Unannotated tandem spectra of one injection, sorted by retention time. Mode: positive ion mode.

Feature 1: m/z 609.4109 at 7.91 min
80.9168; 5 | 133.9957; 5 | 231.1159; 7 | 245.1319; 12 | 255.0238; 5 | 281.2782; 6 | 282.2711; 12 | 283.1501; 4 | 299.2937; 6 | 309.3152; 4 | 310.3014; 10 | 327.1467; 8 | 327.2157; 100 | 327.3275; 11 | 328.2206; 28 | 341.2335; 11 | 481.3898; 4 | 509.3932; 29 | 510.3934; 14 | 606.4042; 7 | 606.4473; 5 | 609.4081; 44

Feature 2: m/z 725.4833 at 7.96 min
120.9379; 4 | 176.0441; 8 | 199.0384; 16 | 207.0083; 4 | 351.1975; 6 | 369.2137; 16 | 370.2207; 8 | 379.2368; 4 | 397.2487; 14 | 398.2471; 7 | 602.5175; 5 | 603.5332; 7 | 623.3844; 5 | 624.5124; 5 | 625.4507; 3 | 638.4796; 4 | 660.5234; 3 | 685.4373; 24 | 686.4377; 6 | 722.4800; 8 | 723.5700; 4 | 725.4843; 100

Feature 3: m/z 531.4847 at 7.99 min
104.9721; 5 | 113.0343; 5 | 184.8707; 4 | 184.9610; 9 | 197.0567; 5 | 426.7864; 4 | 529.3703; 12 | 531.4812; 100

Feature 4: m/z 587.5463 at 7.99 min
80.9145; 3 | 133.0608; 3 | 176.0439; 3 | 189.9903; 3 | 242.9278; 3 | 305.1549; 3 | 558.0032; 3 | 585.4512; 5 | 587.5485; 100

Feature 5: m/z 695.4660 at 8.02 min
95.0619; 5 | 120.9385; 10 | 184.9595; 6 | 192.9917; 6 | 199.0389; 6 | 263.2204; 6 | 291.1482; 6 | 369.2186; 19 | 397.2513; 14 | 447.2128; 6 | 493.2918; 6 | 575.5059; 20 | 576.5064; 15 | 597.4830; 32 | 598.4907; 16 | 599.4942; 26 | 600.5064; 15 | 601.5225; 7 | 625.4841; 6 | 692.6190; 16 | 693.4570; 13 | 695.4700; 100

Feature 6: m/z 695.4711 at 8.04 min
120.9397; 8 | 137.1080; 6 | 192.9896; 7 | 199.0409; 27 | 369.2166; 12 | 370.2212; 8 | 397.2496; 19 | 398.2556; 6 | 433.2337; 5 | 575.5029; 17 | 576.5038; 11 | 597.4844; 18 | 598.4874; 14 | 599.4996; 30 | 600.5036; 8 | 601.4960; 7 | 692.4167; 5 | 692.6158; 19 | 693.4348; 7 | 693.4769; 14 | 693.6237; 7 | 695.4688; 100

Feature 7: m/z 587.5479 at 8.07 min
162.0299; 6 | 176.0435; 3 | 184.9580; 3 | 192.9901; 3 | 460.3217; 3 | 519.2532; 4 | 558.0131; 3 | 585.4481; 4 | 587.5475; 100

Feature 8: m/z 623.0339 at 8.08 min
162.0274; 6 | 184.9608; 6 | 192.9897; 6 | 268.9688; 7 | 331.9462; 11 | 351.9580; 9 | 352.9377; 9 | 393.9660; 30 | 394.9667; 7 | 413.9673; 11 | 415.9647; 26 | 455.9807; 25 | 457.9750; 8 | 475.9967; 19 | 477.9878; 44 | 540.0056; 92 | 541.0020; 7 | 558.0162; 23 | 619.4310; 6 | 620.4545; 8 | 621.4363; 7 | 623.0319; 100

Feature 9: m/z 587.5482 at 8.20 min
132.9627; 3 | 133.9971; 3 | 176.0451; 6 | 184.9603; 9 | 204.0460; 3 | 437.1891; 3 | 585.4468; 10 | 585.5204; 3 | 587.5491; 100

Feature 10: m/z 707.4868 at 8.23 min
90.9469; 2 | 176.0459; 3 | 325.1986; 3 | 359.2496; 4 | 439.1962; 3 | 495.2588; 6 | 496.2694; 6 | 551.3289; 11 | 552.3284; 4 | 607.3900; 10 | 608.3936; 2 | 609.4012; 2 | 639.4962; 100 | 640.5004; 52 | 641.5022; 6 | 642.5069; 3 | 663.4517; 10 | 664.4537; 4 | 705.4796; 3 | 705.5197; 5

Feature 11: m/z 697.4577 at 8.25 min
80.9173; 20 | 82.9143; 6 | 95.0556; 8 | 120.9397; 6 | 163.1275; 3 | 176.0464; 3 | 263.2196; 4 | 337.2632; 4 | 439.2164; 3 | 575.5034; 33 | 576.5030; 9 | 597.4823; 20 | 598.4897; 19 | 599.4904; 8 | 600.4964; 4 | 601.5232; 6 | 639.4972; 100 | 640.5030; 39 | 641.4955; 5 | 694.4408; 4 | 695.4634; 15 | 697.4478; 7

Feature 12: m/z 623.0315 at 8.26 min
184.9603; 6 | 331.9431; 7 | 351.9484; 6 | 353.9431; 5 | 354.9290; 5 | 369.1686; 5 | 393.9646; 14 | 413.9722; 12 | 415.9651; 9 | 435.9724; 6 | 455.9835; 16 | 457.9851; 7 | 475.9913; 6 | 477.9788; 27 | 478.9779; 6 | 540.0048; 88 | 541.0258; 7 | 558.0167; 20 | 619.4464; 6 | 620.4433; 13 | 621.4265; 8 | 623.0322; 100

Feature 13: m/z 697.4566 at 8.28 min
80.9166; 18 | 82.9146; 4 | 95.0579; 5 | 109.0770; 5 | 120.9376; 4 | 137.1073; 4 | 337.2634; 5 | 433.2318; 3 | 575.5008; 17 | 576.4957; 5 | 597.4853; 26 | 598.4849; 11 | 599.4983; 9 | 600.5074; 6 | 613.4886; 4 | 639.4130; 3 | 639.4955; 100 | 640.5010; 37 | 641.5001; 9 | 694.5040; 3 | 695.4651; 12 | 695.6182; 3

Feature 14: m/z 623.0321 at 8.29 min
249.9729; 5 | 289.9340; 5 | 331.9452; 12 | 351.9496; 13 | 353.9574; 6 | 393.9650; 26 | 413.9681; 17 | 415.9640; 10 | 455.9779; 12 | 457.9801; 6 | 475.9868; 20 | 477.9810; 29 | 540.0041; 100 | 541.0077; 10 | 558.0167; 20 | 619.4488; 6 | 620.3963; 7 | 620.4379; 7 | 621.2897; 5 | 621.4057; 6 | 621.4675; 8 | 623.0304; 100

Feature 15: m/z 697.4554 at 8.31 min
80.9171; 28 | 82.9159; 8 | 95.0564; 3 | 97.0741; 3 | 120.9408; 4 | 263.2192; 3 | 360.2571; 2 | 433.2288; 2 | 575.5023; 10 | 576.5115; 5 | 597.4860; 18 | 598.4834; 8 | 599.4873; 4 | 639.4075; 2 | 639.4953; 100 | 640.4984; 43 | 641.4971; 11 | 642.5076; 3 | 694.5003; 3 | 695.4106; 3 | 695.4610; 10 | 697.4631; 7

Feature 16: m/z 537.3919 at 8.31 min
223.0781; 3 | 279.1059; 3 | 281.2839; 5 | 282.2660; 17 | 283.2672; 4 | 295.1370; 3 | 299.2944; 4 | 311.2814; 4 | 381.7875; 4 | 426.7906; 5 | 537.3922; 100

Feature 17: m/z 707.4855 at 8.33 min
337.2634; 4 | 359.2467; 4 | 495.2591; 3 | 551.3309; 5 | 607.3907; 5 | 608.3925; 2 | 639.4968; 100 | 640.4985; 51 | 641.4996; 10 | 663.4548; 3

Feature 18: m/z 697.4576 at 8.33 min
80.9174; 23 | 82.9130; 3 | 120.9424; 2 | 337.2644; 3 | 575.5013; 9 | 576.4990; 2 | 597.4875; 10 | 598.4828; 6 | 599.5015; 3 | 601.5157; 2 | 639.4965; 100 | 640.5020; 40 | 641.4952; 7 | 694.4725; 3 | 695.3687; 3 | 695.4686; 4 | 697.4624; 7

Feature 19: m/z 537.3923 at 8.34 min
181.0602; 2 | 201.9995; 2 | 235.1153; 2 | 280.2480; 3 | 281.2836; 2 | 282.2698; 10 | 283.2692; 2 | 297.1129; 2 | 299.2934; 3 | 369.1945; 3 | 426.7932; 4 | 453.7803; 2 | 534.3831; 2 | 535.2260; 3 | 535.2684; 4 | 535.3494; 2 | 537.3930; 100

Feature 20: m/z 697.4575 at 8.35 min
80.9163; 23 | 82.9153; 16 | 95.0577; 3 | 120.9418; 8 | 197.0569; 3 | 295.1422; 3 | 304.2247; 3 | 359.2468; 3 | 480.3324; 4 | 575.5045; 14 | 576.5043; 7 | 577.5103; 6 | 597.4830; 25 | 598.4974; 8 | 599.4997; 5 | 601.5279; 3 | 639.4963; 100 | 640.4997; 38 | 641.5046; 10 | 644.4857; 3 | 694.4554; 3 | 695.4703; 12

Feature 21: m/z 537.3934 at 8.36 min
123.0151; 3 | 176.0465; 3 | 181.0595; 3 | 184.9608; 2 | 256.2485; 2 | 279.1081; 2 | 282.2677; 18 | 295.1434; 2 | 311.1418; 2 | 319.7856; 3 | 369.1966; 4 | 426.7870; 5 | 534.3882; 3 | 535.2899; 3 | 535.3229; 4 | 537.3933; 100

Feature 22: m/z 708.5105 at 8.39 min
176.0449; 6 | 341.1963; 4 | 437.1924; 5 | 439.2053; 7 | 495.2644; 91 | 496.2686; 22 | 497.2801; 7 | 551.3264; 90 | 552.3294; 40 | 553.3425; 6 | 607.3914; 100 | 608.3950; 35 | 609.3975; 7 | 639.4935; 24 | 640.4963; 6 | 641.5051; 6 | 663.4565; 67 | 664.4579; 47 | 665.4588; 9 | 705.5059; 6 | 706.5123; 5 | 708.5077; 7

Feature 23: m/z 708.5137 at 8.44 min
383.1412; 2 | 439.1992; 14 | 440.2059; 3 | 495.2637; 78 | 496.2679; 27 | 497.2715; 5 | 551.3282; 100 | 552.3309; 41 | 553.3363; 8 | 607.3922; 98 | 608.3938; 53 | 609.3986; 9 | 663.4533; 86 | 664.4576; 43 | 665.4611; 11 | 705.5204; 3 | 708.5101; 5

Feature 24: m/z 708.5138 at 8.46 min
439.1989; 17 | 440.2065; 5 | 495.2629; 75 | 496.2648; 28 | 497.2672; 5 | 551.3265; 100 | 552.3302; 38 | 553.3339; 8 | 607.3904; 91 | 608.3962; 39 | 609.3959; 9 | 663.4549; 71 | 664.4596; 35 | 665.4606; 8 | 708.5164; 3

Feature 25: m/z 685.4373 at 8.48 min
683.4338; 2 | 685.4373; 100

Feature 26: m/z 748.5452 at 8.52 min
83.0325; 4 | 85.0462; 6 | 86.0666; 100 | 177.0490; 4 | 227.8704; 4 | 376.2455; 4 | 440.2128; 6 | 495.2586; 13 | 496.2656; 6 | 551.3238; 28 | 552.3212; 9 | 607.3931; 33 | 608.3909; 6 | 649.5302; 4 | 663.4545; 16 | 664.4552; 9 | 685.4348; 26 | 686.4401; 11 | 687.4530; 4 | 745.4589; 5 | 745.4874; 7 | 746.6196; 4

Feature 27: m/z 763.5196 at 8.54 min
101.0424; 100 | 102.1016; 7 | 133.9931; 7 | 161.9948; 5 | 162.0291; 10 | 176.0484; 7 | 179.0884; 5 | 184.9602; 13 | 575.5141; 7 | 627.4937; 8 | 760.4892; 13 | 761.5585; 6 | 761.6022; 9

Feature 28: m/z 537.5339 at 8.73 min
281.2822; 15 | 282.2663; 100 | 283.2692; 23 | 284.2699; 2 | 299.2933; 19 | 300.2976; 3 | 537.5350; 2

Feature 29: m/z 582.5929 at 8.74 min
176.0477; 3 | 184.9619; 2 | 254.2328; 3 | 281.2819; 28 | 282.2667; 100 | 283.2699; 22 | 284.2775; 2 | 299.2935; 36 | 300.2978; 11 | 537.5301; 16 | 538.5352; 8 | 539.5440; 3

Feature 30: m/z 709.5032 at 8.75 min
90.9464; 4 | 176.0484; 2 | 184.9619; 2 | 383.1269; 2 | 439.1959; 3 | 495.2599; 20 | 496.2632; 6 | 551.3280; 31 | 552.3256; 8 | 553.3401; 4 | 607.3912; 24 | 608.3980; 11 | 609.3956; 3 | 641.5120; 100 | 642.5140; 45 | 643.5214; 17 | 663.4545; 22 | 664.4557; 13 | 665.4728; 2 | 706.5219; 3 | 707.4890; 4

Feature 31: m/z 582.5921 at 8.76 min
148.0130; 2 | 158.9401; 3 | 176.0467; 4 | 179.0494; 3 | 281.2820; 27 | 282.2661; 100 | 283.2713; 24 | 284.2773; 3 | 299.2943; 33 | 300.2946; 9 | 338.0454; 2 | 537.5319; 20 | 538.5303; 7 | 539.5370; 3 | 579.2654; 3 | 579.3395; 3

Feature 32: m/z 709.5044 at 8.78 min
162.0273; 6 | 176.0446; 5 | 197.0565; 4 | 339.2753; 3 | 383.1345; 3 | 439.1990; 8 | 495.2603; 33 | 496.2765; 8 | 497.2550; 3 | 551.3242; 32 | 552.3323; 9 | 607.3910; 39 | 608.3847; 12 | 610.4057; 3 | 639.3885; 3 | 641.5120; 100 | 642.5170; 41 | 643.5181; 6 | 663.4540; 31 | 664.4524; 18 | 665.4628; 6 | 707.5002; 8

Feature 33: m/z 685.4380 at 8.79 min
90.9462; 7 | 162.0245; 3 | 176.0456; 3 | 184.8672; 3 | 238.9397; 3 | 437.2172; 4 | 457.2229; 3 | 615.4932; 55 | 616.5012; 25 | 617.5069; 6 | 682.4606; 3 | 683.4368; 48 | 683.6316; 4 | 685.4386; 100

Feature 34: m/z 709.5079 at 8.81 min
90.9455; 6 | 162.0289; 4 | 176.0443; 4 | 312.0290; 3 | 439.1926; 10 | 495.2643; 38 | 496.2661; 13 | 551.3235; 55 | 552.3346; 22 | 576.5229; 3 | 607.3928; 41 | 608.3889; 12 | 609.3948; 3 | 641.4570; 4 | 641.5093; 100 | 642.5142; 47 | 643.5202; 7 | 644.5257; 4 | 663.4512; 33 | 664.4579; 15 | 665.4544; 4 | 707.4932; 13

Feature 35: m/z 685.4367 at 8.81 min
176.0447; 2 | 242.9171; 2 | 253.0864; 3 | 359.2325; 2 | 615.4951; 100 | 616.3657; 2 | 616.5009; 42 | 617.4980; 12 | 618.5047; 2 | 682.2900; 3 | 683.2938; 2 | 683.3355; 2 | 683.4369; 53 | 683.6182; 3 | 685.4359; 65

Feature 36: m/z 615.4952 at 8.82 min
133.9944; 5 | 178.0685; 5 | 184.9573; 8 | 193.0661; 4 | 303.2206; 5 | 335.2507; 4 | 341.1943; 6 | 371.1833; 5 | 615.4941; 100

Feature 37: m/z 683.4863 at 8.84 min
133.0638; 3 | 133.9945; 3 | 176.0100; 2 | 337.2624; 4 | 341.2033; 3 | 359.2464; 3 | 615.4962; 100 | 616.4990; 43 | 617.5061; 8 | 680.4778; 3 | 681.2717; 4

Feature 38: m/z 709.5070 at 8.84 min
251.1120; 3 | 439.1948; 3 | 495.2615; 15 | 496.2607; 5 | 497.2718; 2 | 551.3296; 30 | 552.3287; 10 | 607.3920; 22 | 608.3931; 10 | 641.5117; 100 | 642.5171; 46 | 643.5179; 13 | 663.4480; 19 | 664.4560; 5 | 665.4810; 3 | 707.4945; 4

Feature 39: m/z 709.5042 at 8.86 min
359.2499; 2 | 495.2594; 16 | 496.2629; 7 | 551.3248; 20 | 552.3268; 6 | 553.3295; 3 | 607.3895; 22 | 608.3945; 8 | 641.5112; 100 | 642.5158; 50 | 643.5173; 10 | 663.4572; 13 | 664.4604; 8 | 665.4536; 4 | 707.1805; 2 | 707.4795; 3

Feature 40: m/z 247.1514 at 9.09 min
83.0307; 8 | 107.0337; 12 | 124.0606; 100 | 125.0615; 10 | 148.0641; 32 | 189.0932; 8

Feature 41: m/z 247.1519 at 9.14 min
107.0310; 11 | 124.0614; 100 | 148.0642; 40 | 165.0946; 9 | 189.0920; 7 | 190.0769; 5

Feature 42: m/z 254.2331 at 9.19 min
69.0365; 5 | 72.0483; 4 | 83.0556; 13 | 97.0735; 5 | 114.1015; 4 | 137.1083; 4 | 156.1488; 5 | 170.1669; 4 | 212.2203; 100 | 213.2214; 6 | 214.2227; 5 | 254.2335; 19

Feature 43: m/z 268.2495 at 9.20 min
72.0485; 5 | 83.0584; 7 | 102.0997; 6 | 114.1003; 9 | 128.1216; 8 | 136.0353; 5 | 142.1355; 6 | 170.1664; 6 | 186.2033; 20 | 224.2204; 6 | 226.2369; 100 | 227.2407; 7 | 230.1227; 5 | 268.2495; 22

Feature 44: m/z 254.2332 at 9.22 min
69.0378; 7 | 81.0399; 5 | 83.0556; 4 | 97.0722; 4 | 109.0752; 3 | 111.0883; 3 | 123.0910; 3 | 126.1012; 3 | 128.1208; 7 | 137.1101; 5 | 173.0617; 5 | 193.1763; 5 | 210.2036; 5 | 212.2198; 100 | 213.2218; 17 | 254.2332; 24

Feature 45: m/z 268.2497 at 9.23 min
69.0389; 4 | 81.0436; 9 | 83.0553; 11 | 95.0588; 6 | 97.0739; 7 | 102.0996; 4 | 114.1016; 6 | 123.0906; 8 | 128.1184; 7 | 142.1337; 6 | 151.1264; 8 | 171.0956; 5 | 184.1857; 7 | 186.2026; 11 | 187.2072; 5 | 224.2218; 5 | 226.2016; 5 | 226.2368; 100 | 227.2384; 11 | 266.2327; 4 | 268.2501; 19

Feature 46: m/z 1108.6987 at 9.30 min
226.9344; 3 | 283.0074; 48 | 284.0097; 4 | 445.0657; 100 | 446.0691; 14 | 447.0747; 6 | 686.6086; 29 | 687.6064; 10 | 688.6089; 3 | 946.6445; 21 | 947.6469; 9 | 948.6447; 4 | 1108.6965; 40

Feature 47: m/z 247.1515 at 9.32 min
83.0299; 3 | 107.0338; 6 | 108.0398; 2 | 120.9466; 3 | 124.0614; 100 | 125.0624; 5 | 135.9478; 5 | 148.0640; 22 | 149.0677; 4 | 165.0920; 12 | 189.0945; 2

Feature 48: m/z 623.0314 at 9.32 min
269.9255; 4 | 289.9310; 5 | 331.9424; 8 | 351.9530; 5 | 393.9634; 14 | 413.9683; 10 | 415.9654; 14 | 416.9537; 4 | 455.9822; 14 | 457.9777; 7 | 475.9910; 16 | 477.9837; 33 | 478.9910; 5 | 540.0042; 78 | 541.0059; 10 | 558.0158; 22 | 623.0321; 100

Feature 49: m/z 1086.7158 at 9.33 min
282.2659; 5 | 300.2789; 7 | 664.6240; 100 | 665.6292; 46 | 666.6335; 11 | 667.6390; 2

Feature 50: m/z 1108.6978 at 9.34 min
216.9032; 4 | 226.9310; 3 | 283.0057; 45 | 284.0093; 8 | 285.0140; 4 | 445.0667; 100 | 446.0648; 9 | 447.0690; 3 | 665.6228; 4 | 686.6117; 27 | 687.6185; 12 | 688.6114; 3 | 946.6468; 22 | 947.6472; 11 | 1108.6964; 31

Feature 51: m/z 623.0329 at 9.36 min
331.9453; 10 | 351.9514; 5 | 393.9642; 17 | 413.9709; 12 | 415.9676; 9 | 455.9835; 16 | 475.9890; 20 | 477.9866; 29 | 540.0046; 82 | 541.0068; 8 | 558.0154; 29 | 623.0325; 100

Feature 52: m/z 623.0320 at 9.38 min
289.9306; 5 | 331.9446; 7 | 351.9517; 5 | 393.9642; 18 | 413.9695; 9 | 415.9667; 9 | 455.9824; 13 | 457.9768; 5 | 475.9901; 16 | 477.9855; 31 | 540.0026; 80 | 541.0092; 8 | 558.0167; 24 | 623.0322; 100

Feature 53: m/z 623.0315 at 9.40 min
269.9256; 5 | 289.9306; 6 | 290.9166; 4 | 291.9259; 4 | 331.9430; 13 | 333.9390; 4 | 351.9496; 7 | 353.9440; 4 | 373.9572; 4 | 393.9642; 16 | 413.9703; 10 | 415.9659; 12 | 455.9813; 14 | 457.9756; 6 | 475.9910; 18 | 477.9850; 30 | 478.9816; 4 | 540.0039; 85 | 541.0031; 10 | 558.0140; 29 | 623.0314; 100

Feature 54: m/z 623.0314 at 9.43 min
125.9655; 5 | 289.9312; 6 | 290.9161; 6 | 291.9289; 4 | 331.9438; 8 | 351.9529; 6 | 393.9630; 18 | 395.9625; 4 | 413.9714; 11 | 415.9667; 12 | 455.9840; 18 | 457.9818; 6 | 475.9915; 20 | 477.9863; 35 | 478.9851; 5 | 540.0034; 87 | 541.0052; 9 | 558.0156; 30 | 623.0322; 100

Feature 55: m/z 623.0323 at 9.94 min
125.9664; 4 | 269.9246; 4 | 289.9313; 5 | 331.9440; 11 | 333.9388; 4 | 351.9513; 8 | 373.9549; 4 | 393.9638; 18 | 413.9705; 14 | 415.9658; 10 | 455.9815; 18 | 457.9787; 6 | 475.9891; 20 | 477.9846; 35 | 478.9819; 4 | 540.0044; 85 | 541.0078; 10 | 558.0146; 29 | 623.0326; 100

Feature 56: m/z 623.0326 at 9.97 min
289.9293; 5 | 331.9446; 9 | 351.9507; 6 | 353.9461; 4 | 393.9629; 17 | 395.9588; 4 | 413.9708; 11 | 415.9653; 11 | 455.9822; 15 | 457.9795; 6 | 475.9893; 17 | 477.9851; 34 | 540.0031; 80 | 541.0050; 9 | 558.0139; 28 | 623.0312; 100

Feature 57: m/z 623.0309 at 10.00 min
269.9229; 4 | 289.9305; 5 | 331.9444; 11 | 351.9519; 6 | 353.9471; 4 | 373.9560; 5 | 393.9635; 22 | 395.9591; 4 | 413.9708; 10 | 415.9680; 12 | 455.9820; 19 | 457.9804; 5 | 475.9891; 20 | 477.9847; 35 | 540.0037; 86 | 541.0053; 10 | 558.0167; 29 | 623.0309; 100

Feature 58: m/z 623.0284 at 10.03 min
289.9301; 4 | 331.9423; 8 | 351.9492; 5 | 393.9618; 16 | 395.9562; 4 | 413.9692; 11 | 415.9648; 11 | 455.9811; 12 | 457.9762; 5 | 475.9865; 14 | 477.9828; 29 | 478.9830; 4 | 540.0011; 69 | 541.0043; 8 | 558.0114; 23 | 623.0281; 100

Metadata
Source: Ramaria cystidiophora var. citronella
MS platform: impact HD
Setting: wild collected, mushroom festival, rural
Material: mushroom fruiting body tissue
Extract: methanol
Study: Mount Pisgah Mushrooms 2019 Samples
Tags: Mushrooms, Mount Pisgah
